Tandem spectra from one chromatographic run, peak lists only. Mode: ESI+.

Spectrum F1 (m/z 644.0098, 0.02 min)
mass/charge: 183.1480 205.9095 363.6650 368.8326 376.8191 412.7840 413.2868 453.2473 455.9940 516.0118 516.8580 602.0219 616.7773 644.0068
Height: 8 7 6 7 6 6 7 9 7 9 6 15 6 100

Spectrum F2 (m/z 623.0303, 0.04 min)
mass/charge: 269.9345 287.9445 289.9423 290.9253 291.9352 329.9577 331.9520 351.9580 353.9548 373.9617 393.9687 395.9649 413.9759 415.9716 455.9871 457.9816 475.9921 477.9891 478.9869 540.0056 541.0067 558.0172 623.0306
Height: 6 4 7 4 4 4 14 8 5 4 25 4 14 14 18 5 24 34 6 90 11 34 100

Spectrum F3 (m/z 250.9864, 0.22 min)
mass/charge: 110.0524 130.9241 132.9040 132.9377 157.0964 158.9308 161.0938 166.9415 167.9108 168.9233 176.9382 180.9531 184.9561 185.9276 190.8938 194.9411 195.9381 196.9232 200.9756 203.9339 204.9345 205.9724 208.9661 210.9677 212.9499 214.9209 217.9536 220.9154
Height: 7 7 7 41 7 9 9 24 12 8 30 7 25 20 8 94 23 7 9 13 36 10 8 7 100 13 7 8

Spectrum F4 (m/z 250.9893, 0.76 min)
mass/charge: 95.0851 115.0511 128.9445 132.9383 145.1036 163.0973 166.9438 176.9295 180.9197 184.9601 185.9321 189.1275 192.1327 194.9377 195.9369 196.9378 202.9667 204.9357 205.9358 206.9123 207.9733 208.9180 211.0407 212.9491 213.9550 214.9320 228.9420 232.9488
Height: 11 7 7 24 8 9 28 31 14 15 7 8 9 100 27 10 11 58 16 8 7 18 7 69 13 7 7 8

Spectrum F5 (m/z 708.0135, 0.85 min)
mass/charge: 373.9821 380.8642 455.9702 457.9699 484.6916 538.7076 540.0065 562.0114 563.0014 582.0096 582.0818 602.0231 603.0275 622.0165 623.0348 637.9702 645.0189 645.9941 659.9642 669.9993 685.9802 688.0005 689.9986 690.9941 691.5555 691.9937 705.9792 708.0045
Height: 7 7 16 7 10 8 24 11 7 22 7 100 18 27 7 9 16 8 7 16 8 15 48 8 8 13 45 40

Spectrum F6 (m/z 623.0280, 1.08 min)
mass/charge: 269.9352 287.9462 289.9410 290.9267 291.9366 311.9462 331.9534 351.9583 353.9521 371.9649 373.9607 393.9690 413.9763 415.9719 455.9853 457.9818 475.9925 477.9876 540.0060 541.0089 558.0159 559.0245 623.0332
Height: 6 5 9 4 6 4 15 7 5 4 4 23 14 14 20 8 22 39 100 12 34 4 99

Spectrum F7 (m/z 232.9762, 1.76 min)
mass/charge: 116.9083 128.9368 130.9245 131.9410 132.9387 145.8982 148.9337 150.9095 150.9478 150.9764 158.9102 158.9303 160.9410 166.9447 167.9144 168.9184 168.9540 176.9318 180.9183 184.9554 185.9519 186.9307 194.9397 195.9110 202.9679 203.9366 204.9325 212.9485
Height: 8 7 35 9 23 7 43 9 7 8 7 21 8 100 9 11 13 23 17 44 7 7 29 13 24 18 18 25

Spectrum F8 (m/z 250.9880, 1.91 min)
mass/charge: 121.1008 130.9254 132.9359 148.9359 158.9315 162.9113 163.1154 166.9448 167.9149 176.9282 184.9534 185.9162 191.9185 193.9113 194.9377 195.9406 196.9366 202.9730 203.9317 204.9336 206.0159 208.9168 212.9499 213.9516 214.0806 216.9539 217.9517 234.9209
Height: 13 7 27 13 20 9 7 12 9 20 13 7 7 7 100 10 12 8 7 28 9 17 90 13 9 10 7 7

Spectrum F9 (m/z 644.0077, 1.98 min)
mass/charge: 176.0615 176.8750 408.8867 421.8514 425.8586 445.3137 463.8022 491.8546 522.8463 540.8025 588.1915 602.0364 644.0081
Height: 5 5 6 4 5 5 6 8 5 7 6 10 100

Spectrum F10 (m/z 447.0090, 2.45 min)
mass/charge: 120.9145 151.1096 169.9434 174.9711 175.9739 176.9762 181.9973 183.0477 192.9828 194.9871 210.9943 211.9987 212.9508 224.8869 232.9720 239.9777 246.9887 248.9827 265.0058 267.0066 270.8883 282.8979 283.0094 310.9928 312.9902 314.8589 317.9213 336.9100
Height: 3 3 4 100 10 9 3 3 69 3 41 7 3 4 3 4 19 4 27 4 3 5 3 48 4 4 5 3

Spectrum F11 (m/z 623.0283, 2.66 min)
mass/charge: 269.9371 289.9393 290.9247 291.9355 329.9549 331.9527 333.9498 351.9589 353.9516 371.9683 373.9626 393.9680 395.9650 413.9763 415.9721 455.9874 457.9844 475.9921 477.9890 478.9840 540.0065 541.0064 558.0155 559.0199 623.0323
Height: 5 8 4 4 4 11 4 6 5 3 5 20 4 12 13 18 5 20 33 5 88 8 26 3 100

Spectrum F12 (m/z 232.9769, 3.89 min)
mass/charge: 116.9054 129.9616 130.9217 130.9623 132.9389 146.9332 148.9323 149.9046 150.9127 150.9485 158.9288 160.9098 164.9483 165.9454 166.9430 167.9125 168.9226 176.9327 180.9202 184.9509 186.9310 192.9612 194.9409 202.9629 203.9381 204.9352 212.9464 213.9191
Height: 8 11 32 8 51 6 12 10 11 12 26 13 11 6 100 11 11 29 13 39 8 15 35 17 12 10 17 7

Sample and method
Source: Pseudoalteromonas sp. with Candida albicans
Mass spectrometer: maXis
Study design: Six Pseudoalteromonas strains from octocorals were genome-sequenced and mined for biosynthetic gene clusters. Crude extracts from monocultures and from antimicrobial interactions with pathogens (S. aureus, E. coli, C. albicans, A. fumigatus) were analysed by LC-MS/MS molecular networking.
Medium: M1 agar
Extract: ethyl acetate
Strain: CO348
Treatment: co-culture with Candida albicans
Title: Pseudoalteromonas sp. genome mining.
Tags: Pseudoalteromonas PKS NRPS
Repository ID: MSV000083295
